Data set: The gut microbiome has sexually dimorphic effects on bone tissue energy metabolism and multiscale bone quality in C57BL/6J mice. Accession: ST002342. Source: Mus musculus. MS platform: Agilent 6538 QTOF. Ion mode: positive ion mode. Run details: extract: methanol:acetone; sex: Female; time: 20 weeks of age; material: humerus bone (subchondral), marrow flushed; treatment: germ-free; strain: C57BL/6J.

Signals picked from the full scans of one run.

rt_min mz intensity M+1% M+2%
8.11 132.099 3.1e3 - -
8.14 734.435 3.6e3 - -
8.14 128.960 3.2e3 - -
8.14 131.959 2.2e3 - -
8.16 141.953 6.0e3 - -
8.16 246.857 2.9e3 - -
8.18 256.902 2.1e3 - -
8.20 120.968 6.4e3 - -
8.23 126.961 7.4e3 - -
8.23 109.987 2.9e3 - -
8.27 518.936 6.1e3 - -
8.27 505.946 5.2e3 54 -
8.27 205.905 3.6e3 - -
8.27 766.405 3.1e3 - -
8.27 102.937 2.5e3 - -
8.29 755.937 6.9e3 72 -
8.29 108.957 6.0e3 - -
8.29 100.928 3.4e3 - -
8.29 167.152 2.8e3 - -
8.29 116.947 2.5e3 - -
8.29 178.103 2.0e3 - -
8.29 124.175 1.7e3 - -
8.32 166.128 3.6e3 - -
8.32 112.976 1.9e3 - -
8.32 111.965 1.7e3 - -
8.34 172.856 2.2e3 - -
8.34 100.939 1.9e3 - -
8.36 141.957 5.9e3 - -
8.39 288.918 2.1e3 - -
8.41 115.960 5.5e3 - -
8.41 110.941 4.9e3 - -
8.41 134.891 3.3e3 - -
8.41 160.947 1.8e3 - -
8.41 133.964 1.7e3 - -
8.43 525.947 3.0e3 - -
8.43 167.152 2.0e3 - -
8.43 256.902 1.9e3 - -
8.45 520.625 5.6e3 73 -
8.45 777.954 4.7e3 - -
8.45 524.648 4.2e3 83 -
8.45 139.100 3.5e3 - -
8.45 295.188 1.7e3 - -
8.48 295.147 1.9e3 - -
8.52 108.961 5.1e3 - -
8.52 160.982 3.7e3 - -
8.52 131.959 1.9e3 - -
8.54 166.133 3.0e3 - -
8.57 123.962 6.8e3 - -
8.59 226.152 2.2e3 - -
8.59 132.075 1.9e3 - -
8.61 113.939 3.9e3 - -
8.63 802.443 9.4e3 68 -
8.63 535.634 4.1e3 - -
8.63 539.319 3.7e3 80 -
8.66 124.160 2.3e3 - -
8.66 158.959 1.7e3 - -
8.68 123.007 2.3e3 - -
8.70 120.968 6.7e3 - -
8.70 305.154 2.1e3 - -
8.73 125.960 1.9e3 - -
8.73 221.874 1.8e3 - -
8.75 123.054 2.1e3 - -
8.75 413.261 1.2e3 - -
8.77 560.975 2.8e3 - -
8.77 158.946 1.7e3 - -
8.79 562.624 7.2e3 65 -
8.79 115.975 6.6e3 - -
8.79 824.962 5.3e3 - -
8.79 549.975 4.0e3 - -
8.79 553.995 3.3e3 71 -
8.79 113.935 3.0e3 - -
8.79 579.963 3.0e3 81 -
8.79 128.956 2.7e3 - -
8.82 141.953 6.0e3 - -
8.82 217.097 4.6e3 - -
8.82 113.939 3.2e3 - -
8.82 318.871 1.3e3 - -
8.88 143.995 5.0e3 - -
8.88 159.965 2.1e3 - -
8.88 226.152 2.0e3 - -
8.88 110.956 2.0e3 - -
8.88 241.877 1.8e3 - -
8.91 111.940 4.9e3 - -
8.91 178.884 1.7e3 - -
8.93 107.947 6.7e3 - -
8.95 577.303 7.2e3 59 -
8.95 846.467 5.4e3 71 -
8.95 120.964 5.2e3 - -
8.95 434.729 3.2e3 - -
8.95 564.985 2.5e3 - -
8.95 128.960 2.4e3 - -
8.95 124.163 2.2e3 - -
8.98 201.883 2.8e3 - -
9.00 152.901 2.8e3 - -
9.00 111.965 2.0e3 - -
9.00 160.947 1.5e3 - -
9.04 121.086 2.0e3 - -
9.04 246.857 2.0e3 - -
9.04 1259.931 1.4e3 - -
9.07 112.954 8.9e3 - -
9.07 226.948 2.0e3 - -
9.07 161.977 1.5e3 - -
9.09 147.108 1.6e3 - -
9.11 445.732 5.3e3 - -
9.11 115.956 4.7e3 - -
9.11 586.001 3.2e3 - -
9.11 592.645 2.2e3 - -
9.11 131.959 1.7e3 - -
9.13 591.976 3.9e3 - -
9.16 172.861 1.8e3 - -
9.18 305.154 2.1e3 - -
9.18 148.093 1.7e3 - -
9.20 193.928 2.7e3 - -
9.20 124.218 1.2e3 - -
9.23 111.510 3.2e3 - -
9.23 128.960 3.1e3 - -
9.23 124.183 1.3e3 - -
9.25 120.968 5.3e3 - -
9.25 184.070 5.1e3 - -
9.25 221.015 4.6e3 - -
9.25 124.998 3.2e3 - -
9.25 112.987 2.6e3 - -
9.25 140.915 1.9e3 - -
9.25 342.058 1.5e3 - -
9.27 113.939 2.7e3 - -
9.27 178.103 1.5e3 - -
9.27 116.970 1.3e3 - -
9.29 456.740 6.3e3 42 -
9.29 456.993 4.2e3 - -
9.29 606.654 2.8e3 - -
9.29 220.860 1.8e3 - -
9.29 174.874 1.7e3 - -
9.29 215.119 1.3e3 - -
9.32 594.000 2.5e3 - -
9.34 100.939 2.1e3 - -
9.34 241.877 1.8e3 - -
9.34 110.956 1.8e3 - -
9.34 116.102 1.5e3 - -
9.36 137.102 5.3e3 - -
9.36 175.915 2.7e3 - -
9.36 139.117 2.4e3 - -
9.36 141.933 1.9e3 - -
9.38 130.998 1.8e3 - -
9.38 132.099 1.5e3 - -
9.41 111.965 1.3e3 - -
9.43 467.746 6.8e3 43 -
9.43 113.935 2.8e3 - -
9.43 139.121 2.1e3 - -
9.43 220.880 1.6e3 - -
9.43 124.256 1.3e3 - -
9.45 166.128 3.0e3 - -
9.45 621.330 2.6e3 - -
9.45 128.948 2.4e3 - -
9.45 226.152 2.0e3 - -
9.45 226.948 1.8e3 - -
9.45 197.891 1.5e3 - -
9.47 214.136 2.8e3 - -
9.47 213.886 2.4e3 - -
9.47 158.959 1.8e3 - -
9.47 104.954 1.4e3 - -
9.54 120.964 5.6e3 - -
9.54 305.154 2.1e3 - -
9.57 120.078 1.8e3 - -
9.57 126.997 1.6e3 - -
9.59 478.754 6.5e3 46 -
9.59 111.965 1.4e3 - -
9.61 629.025 6.6e3 88 -
9.61 479.005 6.4e3 - -
9.61 631.348 5.9e3 - -
9.61 217.097 4.6e3 - -
9.61 111.940 4.0e3 - -
9.61 139.100 2.7e3 - -
9.61 1259.926 1.4e3 - -
9.63 241.877 1.9e3 - -
9.63 125.960 1.8e3 - -
9.63 245.095 1.8e3 - -
9.66 141.953 5.2e3 - -
9.68 193.923 2.4e3 - -
9.70 102.123 3.6e3 - -
9.70 128.948 2.8e3 - -
9.70 213.881 1.8e3 - -
9.72 128.960 2.6e3 - -
9.72 148.093 1.9e3 - -
9.72 644.365 1.7e3 - -
9.75 645.354 7.9e3 99 -
9.75 489.759 4.1e3 - -
9.75 220.860 1.4e3 - -
9.75 226.152 1.2e3 - -
9.75 124.191 1.2e3 - -
9.77 139.121 2.2e3 - -
9.77 120.907 1.5e3 - -
9.77 272.873 1.4e3 - -
9.79 490.013 6.9e3 - -
9.79 644.038 2.9e3 - -
9.79 110.956 2.1e3 - -
9.79 200.852 1.8e3 - -
9.84 262.918 1.4e3 - -
9.86 120.968 4.7e3 - -
9.86 111.940 3.9e3 - -
9.86 204.884 2.6e3 - -
